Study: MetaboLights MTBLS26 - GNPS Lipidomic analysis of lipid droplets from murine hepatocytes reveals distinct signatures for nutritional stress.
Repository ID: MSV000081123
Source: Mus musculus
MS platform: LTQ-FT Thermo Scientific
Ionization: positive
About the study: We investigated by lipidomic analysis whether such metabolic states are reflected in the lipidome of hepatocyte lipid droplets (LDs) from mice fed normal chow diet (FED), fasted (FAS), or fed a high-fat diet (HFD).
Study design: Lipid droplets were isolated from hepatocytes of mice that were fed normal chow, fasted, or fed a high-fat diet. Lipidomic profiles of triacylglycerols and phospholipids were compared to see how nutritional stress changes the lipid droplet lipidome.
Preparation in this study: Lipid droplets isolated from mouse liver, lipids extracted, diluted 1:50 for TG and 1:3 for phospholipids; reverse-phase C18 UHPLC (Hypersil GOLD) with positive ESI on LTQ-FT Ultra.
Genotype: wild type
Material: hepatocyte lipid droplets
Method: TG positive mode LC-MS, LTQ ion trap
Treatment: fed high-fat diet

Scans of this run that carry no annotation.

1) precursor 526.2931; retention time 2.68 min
{"Mz": [293.3178, 311.1440, 326.9135, 385.3663, 469.1794, 508.2119, 509.2946],
 "relInt": [7, 10, 5, 53, 3, 100, 58]}

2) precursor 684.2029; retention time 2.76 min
{"Mz": [281.0294, 341.0569, 354.9861, 428.9172, 666.5602, 677.6302],
 "relInt": [5, 34, 12, 100, 4, 4]}

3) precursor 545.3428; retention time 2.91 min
{"Mz": [183.9942, 185.0603, 526.8210, 527.3443],
 "relInt": [66, 14, 3, 100]}

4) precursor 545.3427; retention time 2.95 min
{"Mz": [183.9850, 185.0242, 527.2972],
 "relInt": [60, 14, 100]}

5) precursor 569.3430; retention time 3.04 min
{"Mz": [183.9920, 184.9696, 551.3083],
 "relInt": [41, 10, 100]}

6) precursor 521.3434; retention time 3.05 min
{"Mz": [183.9808, 185.0805, 503.2795],
 "relInt": [63, 16, 100]}

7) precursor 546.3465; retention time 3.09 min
{"Mz": [184.1098, 185.0703, 186.0646, 528.2220, 529.1578],
 "relInt": [39, 14, 10, 100, 43]}

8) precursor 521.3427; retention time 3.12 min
{"Mz": [183.9510, 184.9143, 503.2591],
 "relInt": [55, 15, 100]}

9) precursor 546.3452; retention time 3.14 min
{"Mz": [183.9721, 185.0442, 186.0593, 526.4653, 528.2870, 529.1964],
 "relInt": [39, 12, 11, 4, 100, 34]}

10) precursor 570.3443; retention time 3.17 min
{"Mz": [184.0005, 185.0732, 185.9610, 550.3616, 552.3081, 553.2934],
 "relInt": [26, 10, 6, 4, 100, 19]}

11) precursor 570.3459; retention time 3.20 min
{"Mz": [184.0080, 185.0847, 186.1425, 550.4183, 552.2683, 553.3748],
 "relInt": [23, 9, 4, 4, 100, 13]}

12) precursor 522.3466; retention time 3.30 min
{"Mz": [184.1020, 185.0869, 186.0952, 502.3544, 504.2607],
 "relInt": [31, 11, 6, 5, 100]}

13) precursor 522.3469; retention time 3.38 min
{"Mz": [183.9587, 184.9883, 186.0559, 502.3915, 504.2852],
 "relInt": [23, 13, 6, 6, 100]}

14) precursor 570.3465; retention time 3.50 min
{"Mz": [183.9932, 185.0966, 371.2481, 552.2996, 553.2629],
 "relInt": [30, 6, 5, 100, 30]}

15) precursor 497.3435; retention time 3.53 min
{"Mz": [183.9963, 184.9810, 479.2967],
 "relInt": [44, 13, 100]}

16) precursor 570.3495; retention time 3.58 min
{"Mz": [183.9935, 185.0936, 371.0974, 552.2615, 553.2513],
 "relInt": [42, 6, 4, 100, 40]}

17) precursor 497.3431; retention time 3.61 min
{"Mz": [183.9824, 185.0086, 479.3101],
 "relInt": [40, 12, 100]}

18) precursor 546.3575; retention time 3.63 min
{"Mz": [183.9865, 528.3406, 529.2141],
 "relInt": [56, 100, 33]}

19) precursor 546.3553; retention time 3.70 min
{"Mz": [183.9878, 185.1002, 528.3148, 529.1522],
 "relInt": [56, 3, 100, 46]}

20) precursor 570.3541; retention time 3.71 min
{"Mz": [183.9982, 185.1097, 186.0195, 371.1741, 385.2940, 552.3150, 553.2411],
 "relInt": [43, 4, 3, 4, 3, 100, 42]}

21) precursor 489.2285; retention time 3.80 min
{"Mz": [118.9689, 137.0950, 143.1894, 157.0734, 173.0187, 185.1815, 190.9309, 207.1404, 209.1479, 215.0808, 224.9388, 229.0518, 231.0789, 233.0948, 247.0801, 263.0499, 265.0713, 292.9678, 369.0860, 383.0881, 401.0029, 443.0302, 471.1077, 472.2350],
 "relInt": [32, 8, 5, 5, 7, 6, 5, 9, 31, 3, 4, 32, 7, 8, 26, 7, 22, 76, 72, 100, 41, 4, 16, 6]}

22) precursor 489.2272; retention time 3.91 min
{"Mz": [119.0469, 128.9669, 137.1020, 143.0996, 157.0498, 185.1575, 191.1670, 203.0182, 207.1221, 209.1543, 215.0228, 225.1342, 229.0180, 231.0613, 233.0204, 246.9950, 263.1476, 265.0718, 281.1356, 293.1254, 367.3097, 369.0753, 383.0951, 401.0868, 443.3228, 471.2517, 472.2109],
 "relInt": [45, 3, 7, 8, 6, 7, 4, 7, 13, 34, 5, 3, 31, 6, 13, 22, 8, 18, 6, 73, 4, 62, 100, 25, 5, 7, 8]}

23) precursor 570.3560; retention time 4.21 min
{"Mz": [183.9807, 339.3409, 371.2095, 552.2778, 553.2789],
 "relInt": [42, 4, 4, 100, 32]}

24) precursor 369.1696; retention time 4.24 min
{"Mz": [104.9616, 119.0548, 121.0237, 149.1115, 173.0527, 185.1181, 203.0529, 249.1443, 263.0942, 270.2118, 271.1382, 280.9726, 301.2025, 309.1463, 311.1284, 327.0303, 327.9355, 350.3821, 351.2623],
 "relInt": [100, 12, 4, 3, 4, 6, 8, 19, 10, 20, 7, 36, 4, 13, 16, 24, 5, 8, 27]}

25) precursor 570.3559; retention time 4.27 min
{"Mz": [183.9672, 339.3787, 371.2839, 552.3149, 553.2662],
 "relInt": [43, 5, 6, 100, 41]}

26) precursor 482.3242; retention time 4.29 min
{"Mz": [341.2674, 421.2128, 464.1605, 465.1717],
 "relInt": [68, 5, 100, 35]}

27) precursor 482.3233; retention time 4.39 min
{"Mz": [341.2609, 464.1964, 465.2092],
 "relInt": [52, 100, 56]}

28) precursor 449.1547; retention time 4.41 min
{"Mz": [236.0528, 361.1803, 389.0986, 391.0983, 431.2803, 433.1786],
 "relInt": [100, 17, 3, 8, 17, 6]}

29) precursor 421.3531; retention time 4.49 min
{"Mz": [98.9513, 132.9674, 155.0353, 177.1163, 195.0208, 221.0291, 226.9295, 239.0567, 315.0938, 352.8382, 363.1769, 403.2896],
 "relInt": [3, 40, 26, 13, 4, 4, 8, 100, 6, 6, 11, 6]}

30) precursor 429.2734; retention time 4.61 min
{"Mz": [114.9158, 132.0273, 156.0183, 172.9317, 309.2409, 310.3108, 340.9649, 358.7990, 371.1206, 411.0582],
 "relInt": [7, 5, 7, 56, 31, 18, 100, 9, 28, 9]}

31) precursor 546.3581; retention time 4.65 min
{"Mz": [184.0843, 487.3329, 528.3081, 529.2647],
 "relInt": [36, 23, 100, 10]}

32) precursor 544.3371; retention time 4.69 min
{"Mz": [184.0522, 485.2131, 526.3465],
 "relInt": [11, 100, 40]}

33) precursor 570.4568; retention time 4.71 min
{"Mz": [371.2767, 465.2465, 483.2821, 511.3390, 552.2998, 553.3084],
 "relInt": [18, 10, 6, 3, 11, 100]}

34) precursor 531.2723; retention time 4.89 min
{"Mz": [127.1344, 133.0269, 199.0844, 203.0909, 235.1369, 237.1277, 242.9901, 307.0719, 319.0408, 357.1371, 363.0428, 381.4097, 389.8613, 397.1764, 411.1944, 429.2287, 433.5015, 463.0343, 473.0714, 484.9809, 485.9518, 512.6519, 513.4005],
 "relInt": [4, 61, 8, 3, 100, 17, 30, 42, 5, 5, 6, 5, 8, 51, 85, 4, 6, 19, 18, 13, 16, 18, 17]}

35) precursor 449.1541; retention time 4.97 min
{"Mz": [235.9854, 239.1323, 361.2151, 380.9439, 391.3782, 431.1726, 432.9576],
 "relInt": [100, 4, 17, 3, 4, 12, 7]}

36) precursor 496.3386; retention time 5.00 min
{"Mz": [184.0674, 341.4100, 478.2620, 479.3778],
 "relInt": [32, 5, 100, 13]}

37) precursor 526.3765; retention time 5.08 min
{"Mz": [183.9961, 185.0841, 186.0524, 465.2040, 507.7590, 508.3479, 509.3296],
 "relInt": [25, 8, 4, 36, 4, 100, 40]}

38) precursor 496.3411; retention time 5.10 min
{"Mz": [183.9841, 341.3463, 451.1721, 478.2563, 479.3180],
 "relInt": [25, 8, 3, 100, 15]}

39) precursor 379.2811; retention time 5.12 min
{"Mz": [177.0925, 209.0839, 210.9091, 239.1307, 297.1818, 297.9490, 301.2289, 310.9606, 311.6911, 313.2727, 315.3122, 319.2667, 323.1078, 334.7788, 341.8589, 361.0060, 363.2727],
 "relInt": [10, 18, 4, 10, 4, 9, 28, 7, 12, 3, 6, 27, 14, 7, 7, 100, 3]}

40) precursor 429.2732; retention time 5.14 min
{"Mz": [114.9187, 131.9871, 155.9771, 172.9407, 309.3808, 310.2542, 322.2784, 325.3721, 340.9574, 358.6997, 371.2522, 383.1591, 411.0657],
 "relInt": [7, 7, 9, 74, 4, 3, 3, 3, 100, 9, 25, 3, 3]}
